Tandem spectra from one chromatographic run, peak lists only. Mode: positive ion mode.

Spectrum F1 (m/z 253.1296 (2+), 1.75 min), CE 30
data = {
    70.0652: 5,
    84.0809: 3,
    86.0966: 5,
    110.0713: 100,
    116.0707: 15,
    120.0808: 3,
    129.1024: 3,
    136.0753: 3,
    138.0663: 9,
    156.0768: 22,
    168.0099: 3,
    235.1190: 83,
    253.1296: 16
}

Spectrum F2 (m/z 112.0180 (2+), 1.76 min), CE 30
data = {
    70.9419: 13,
    79.9967: 37,
    88.0042: 13,
    88.5063: 9,
    89.0020: 100,
    89.5031: 7,
    91.5046: 34,
    98.0072: 13,
    100.0139: 9,
    100.5099: 61,
    101.0108: 5,
    117.9595: 11,
    135.9702: 14,
    140.9757: 7
}

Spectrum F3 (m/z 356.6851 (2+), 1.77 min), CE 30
data = {
    84.0808: 19,
    127.0864: 19,
    129.1023: 28,
    155.0815: 19,
    159.0764: 100,
    187.0716: 34,
    224.0779: 59,
    244.1655: 27,
    301.1877: 36,
    333.0189: 19,
    372.2260: 18,
    469.2770: 22,
    526.2990: 70,
    527.3035: 20
}

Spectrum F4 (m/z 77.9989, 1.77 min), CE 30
data = {
    58.5098: 49,
    75.8682: 53,
    77.9987: 100
}

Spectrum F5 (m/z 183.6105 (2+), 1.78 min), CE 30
data = {
    69.0699: 14,
    70.0651: 17,
    86.0964: 100,
    97.9688: 27,
    110.0713: 58,
    113.9637: 11,
    116.0706: 23,
    138.0663: 8,
    141.9586: 24,
    156.0768: 10,
    166.0611: 7,
    235.1190: 50,
    236.1219: 5,
    253.1297: 20
}

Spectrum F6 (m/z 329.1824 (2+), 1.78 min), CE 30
data = {
    70.0651: 19,
    72.0808: 21,
    86.0965: 12,
    127.0866: 55,
    143.1179: 6,
    155.0815: 100,
    173.0921: 4,
    175.1191: 5,
    197.1285: 3,
    216.0983: 13,
    226.1550: 13,
    254.1497: 14,
    272.1615: 7,
    488.2564: 4
}

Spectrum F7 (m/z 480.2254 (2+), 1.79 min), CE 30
data = {
    101.0710: 72,
    129.0660: 48,
    129.1022: 65,
    145.0607: 25,
    173.0558: 60,
    186.1237: 19,
    199.0707: 24,
    244.0931: 25,
    294.6532: 50,
    299.1716: 85,
    414.1999: 24,
    570.2876: 31,
    588.2988: 100,
    589.3015: 23
}

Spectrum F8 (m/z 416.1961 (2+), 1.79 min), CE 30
data = {
    129.1024: 52,
    145.0610: 30,
    173.0558: 100,
    186.1233: 20,
    199.0714: 17,
    216.0994: 10,
    260.1244: 9,
    294.6527: 41,
    295.1547: 10,
    299.1721: 31,
    414.1984: 17,
    418.2299: 12,
    570.2890: 13,
    588.2993: 31
}

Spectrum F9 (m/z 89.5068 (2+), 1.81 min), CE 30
data = {
    42.0338: 16,
    44.0495: 13,
    68.9935: 12,
    77.9988: 100,
    78.5002: 4,
    82.9966: 15,
    87.0041: 60,
    87.5052: 3,
    89.5067: 5,
    98.5120: 3,
    113.9637: 57,
    131.9745: 7
}

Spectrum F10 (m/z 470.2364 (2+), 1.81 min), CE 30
data = {
    141.1023: 13,
    147.0766: 48,
    169.0979: 13,
    171.0770: 15,
    197.1032: 19,
    315.1669: 15,
    361.6816: 27,
    427.2437: 26,
    455.2363: 33,
    485.2350: 15,
    625.3055: 100,
    626.3033: 27,
    765.3972: 38,
    793.3994: 15
}

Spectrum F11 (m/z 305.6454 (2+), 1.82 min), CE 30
data = {
    70.0652: 100,
    72.0807: 14,
    86.0601: 76,
    86.0966: 14,
    127.0867: 32,
    129.1021: 10,
    155.0815: 26,
    171.0770: 10,
    173.1285: 19,
    189.0871: 48,
    268.1292: 11,
    286.1396: 10,
    325.1511: 38,
    422.2025: 10
}

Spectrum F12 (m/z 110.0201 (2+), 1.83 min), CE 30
data = {
    68.9935: 8,
    77.9988: 100,
    78.5002: 5,
    82.9966: 4,
    87.0041: 79,
    87.5053: 4,
    88.0043: 5,
    89.5068: 40,
    90.0083: 3,
    98.5120: 25,
    99.5122: 3,
    110.0201: 2,
    113.9637: 36,
    131.9743: 9
}

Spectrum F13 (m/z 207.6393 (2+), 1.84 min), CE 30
data = {
    69.0699: 8,
    70.0652: 23,
    84.0809: 10,
    86.0965: 100,
    87.0997: 5,
    110.0714: 6,
    127.0867: 27,
    129.1024: 15,
    130.0871: 5,
    146.0598: 10,
    147.1132: 9,
    155.0818: 11,
    244.1655: 12,
    301.1873: 24
}

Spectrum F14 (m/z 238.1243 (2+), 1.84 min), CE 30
data = {
    70.0652: 11,
    76.0394: 6,
    86.0963: 11,
    112.0869: 9,
    129.1022: 7,
    130.0654: 7,
    132.0807: 28,
    159.0918: 15,
    163.5842: 7,
    170.0600: 100,
    171.0640: 10,
    272.1355: 10,
    289.1620: 46,
    344.1671: 7
}

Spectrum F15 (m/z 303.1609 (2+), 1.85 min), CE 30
data = {
    72.0810: 19,
    74.0602: 44,
    84.0809: 100,
    86.0965: 52,
    88.0394: 19,
    102.0550: 26,
    110.0713: 40,
    120.0655: 39,
    129.1023: 56,
    143.1181: 28,
    175.1071: 40,
    200.1395: 60,
    217.0813: 18,
    240.1353: 17
}

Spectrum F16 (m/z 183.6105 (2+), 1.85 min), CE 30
data = {
    69.0699: 15,
    70.0652: 17,
    86.0965: 100,
    97.9688: 21,
    110.0714: 54,
    113.9637: 8,
    116.0707: 22,
    138.0662: 8,
    141.9586: 18,
    156.0771: 9,
    166.0612: 5,
    235.1191: 48,
    236.1230: 5,
    253.1297: 17
}

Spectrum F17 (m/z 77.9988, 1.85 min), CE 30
data = {
    52.8441: 85,
    77.9988: 100
}

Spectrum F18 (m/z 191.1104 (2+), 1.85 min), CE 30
data = {
    60.0444: 92,
    70.0288: 8,
    84.0808: 100,
    86.0965: 8,
    101.1075: 6,
    120.0809: 73,
    129.1023: 87,
    139.9818: 10,
    147.1130: 8,
    149.9655: 15,
    166.0867: 14,
    167.9772: 50,
    277.1543: 7,
    294.1813: 13
}

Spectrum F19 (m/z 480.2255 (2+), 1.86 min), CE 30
data = {
    101.0711: 70,
    129.0659: 46,
    129.1023: 63,
    145.0606: 26,
    173.0557: 61,
    186.1239: 23,
    199.0710: 20,
    244.0933: 24,
    294.6527: 43,
    299.1715: 75,
    414.2003: 28,
    570.2891: 27,
    588.2993: 100,
    589.3031: 27
}

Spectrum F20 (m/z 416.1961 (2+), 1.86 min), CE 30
data = {
    118.0862: 9,
    129.1022: 53,
    145.0607: 25,
    173.0556: 100,
    186.1239: 18,
    199.0713: 21,
    216.0974: 10,
    294.6530: 50,
    299.1714: 34,
    414.1978: 14,
    418.2254: 9,
    475.2517: 13,
    570.2885: 10,
    588.2991: 28
}

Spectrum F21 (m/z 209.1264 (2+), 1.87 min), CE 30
data = {
    69.0699: 12,
    70.0651: 22,
    84.0444: 18,
    86.0964: 100,
    112.0869: 20,
    120.5766: 11,
    129.5815: 11,
    132.1018: 15,
    163.6139: 8,
    181.0969: 22,
    209.1287: 40,
    241.1293: 9,
    258.1559: 15,
    286.1505: 16
}

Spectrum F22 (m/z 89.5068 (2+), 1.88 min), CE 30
data = {
    42.0339: 18,
    44.0495: 11,
    68.9936: 11,
    77.9988: 100,
    78.5001: 5,
    82.9967: 17,
    87.0041: 70,
    87.5053: 3,
    89.5068: 7,
    98.5121: 3,
    113.9637: 60,
    131.9743: 6
}

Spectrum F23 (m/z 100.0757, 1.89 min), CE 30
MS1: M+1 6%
data = {
    78.9987: 1,
    100.0757: 100
}

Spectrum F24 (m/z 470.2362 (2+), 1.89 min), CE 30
data = {
    147.0764: 39,
    169.0973: 14,
    197.1036: 14,
    313.1570: 13,
    315.1662: 15,
    361.6828: 27,
    427.2416: 27,
    455.2364: 32,
    485.2344: 13,
    597.3094: 18,
    625.3052: 100,
    626.3081: 24,
    765.4006: 35,
    793.3942: 16
}

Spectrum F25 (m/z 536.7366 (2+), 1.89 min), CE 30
data = {
    127.0869: 16,
    129.0660: 28,
    155.0809: 15,
    187.1080: 100,
    244.1288: 26,
    657.3295: 11,
    758.3159: 38,
    759.3051: 15,
    772.3565: 12,
    829.3675: 34,
    830.3718: 14,
    886.3640: 27,
    944.4067: 45,
    945.4136: 12
}

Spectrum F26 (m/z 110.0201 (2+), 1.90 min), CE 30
data = {
    68.9935: 7,
    77.9988: 100,
    78.5003: 5,
    78.9989: 2,
    82.9965: 3,
    87.0040: 75,
    87.5053: 4,
    88.0042: 4,
    89.5067: 39,
    90.0083: 3,
    98.5120: 23,
    99.5122: 2,
    113.9637: 32,
    131.9742: 8
}

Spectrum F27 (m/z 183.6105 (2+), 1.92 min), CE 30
data = {
    69.0699: 15,
    70.0652: 19,
    86.0965: 100,
    97.9688: 19,
    110.0713: 57,
    113.9636: 6,
    116.0706: 22,
    138.0660: 6,
    141.9586: 16,
    156.0769: 11,
    166.0612: 5,
    235.1190: 48,
    236.1222: 5,
    253.1297: 19
}

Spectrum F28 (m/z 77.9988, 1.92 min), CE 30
data = {
    42.0337: 31,
    60.2431: 28,
    72.9372: 46,
    77.9989: 100
}

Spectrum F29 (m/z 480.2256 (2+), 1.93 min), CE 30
data = {
    101.0709: 73,
    129.0659: 52,
    129.1022: 70,
    145.0608: 29,
    173.0558: 52,
    186.1233: 23,
    199.0717: 18,
    244.0933: 27,
    294.6527: 46,
    299.1715: 78,
    414.1987: 33,
    570.2889: 26,
    588.2993: 100,
    589.3017: 26
}

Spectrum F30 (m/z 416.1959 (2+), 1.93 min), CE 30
data = {
    129.1021: 59,
    145.0611: 31,
    157.0970: 9,
    173.0558: 100,
    186.1238: 20,
    199.0715: 17,
    216.0974: 10,
    244.1286: 10,
    294.6536: 48,
    295.1550: 14,
    299.1723: 26,
    359.1857: 17,
    414.1994: 14,
    588.2966: 33
}

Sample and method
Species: Lacticaseibacillus casei
MS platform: Thermo Orbitrap Exploris 120
Run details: genotype: evolved strain; dose: 1.5 mM; medium: MRS; material: bacterial cells; method: positive ion mode, reversed phase; treatment: hydrogen peroxide oxidative stress; time: 2 hours
Data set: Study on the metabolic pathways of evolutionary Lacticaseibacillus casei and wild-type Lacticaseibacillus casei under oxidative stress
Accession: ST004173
